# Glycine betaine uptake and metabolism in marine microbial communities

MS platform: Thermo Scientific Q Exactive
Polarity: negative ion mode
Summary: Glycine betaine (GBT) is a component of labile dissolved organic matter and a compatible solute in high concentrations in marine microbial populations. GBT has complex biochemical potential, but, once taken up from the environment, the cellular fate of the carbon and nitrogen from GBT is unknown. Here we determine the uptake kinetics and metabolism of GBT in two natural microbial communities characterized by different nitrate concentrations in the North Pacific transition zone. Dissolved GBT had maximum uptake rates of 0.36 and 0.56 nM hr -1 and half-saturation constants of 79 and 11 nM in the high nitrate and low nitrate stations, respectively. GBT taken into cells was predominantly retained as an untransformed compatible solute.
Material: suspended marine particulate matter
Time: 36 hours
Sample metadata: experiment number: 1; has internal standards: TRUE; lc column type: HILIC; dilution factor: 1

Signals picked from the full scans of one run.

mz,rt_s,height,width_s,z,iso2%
129.091,45,1.2e5,9,-,-
61.017,47,2.6e5,11,-,-
228.100,47,1.5e5,7,-,-
92.024,48,4.3e5,7,-,-
148.051,48,3.4e5,12,-,-
134.035,48,2.8e5,10,-,-
124.051,48,2.6e5,12,-,-
118.040,48,2.3e5,9,-,-
171.067,48,2.1e5,12,-,-
138.066,48,1.9e5,9,-,-
144.056,48,1.1e5,9,-,-
150.066,49,2.3e5,12,-,-
137.939,50,3.4e5,9,-,-
112.984,50,1.7e5,16,-,-
65.997,51,2.8e5,11,-,-
91.021,51,2.0e5,21,-,-
147.067,51,1.9e5,12,-,-
228.097,51,1.8e5,10,-,-
114.018,51,1.7e5,33,-,-
95.024,51,1.6e5,13,-,-
76.969,51,1.4e5,10,-,-
122.035,51,1.4e5,11,-,-
111.019,51,1.3e5,8,-,-
173.082,51,1.3e5,10,-,-
84.008,52,2.3e5,6,-,-
311.169,52,1.3e5,9,-,-
166.957,52,1.0e5,9,-,-
115.039,53,1.3e5,17,-,-
74.993,54,1.1e5,7,-,-
283.629,54,9.9e4,9,-,-
109.941,55,1.4e5,17,-,-
115.002,55,1.3e5,10,-,-
60.957,56,3.2e5,12,-,-
146.024,56,1.2e5,33,-,-
61.017,59,3.3e5,7,-,-
60.967,60,3.4e5,5,-,-
138.019,60,1.4e5,20,-,-
281.249,60,8.5e4,6,-,-
61.027,61,3.0e5,30,-,-
228.088,62,2.1e5,10,-,-
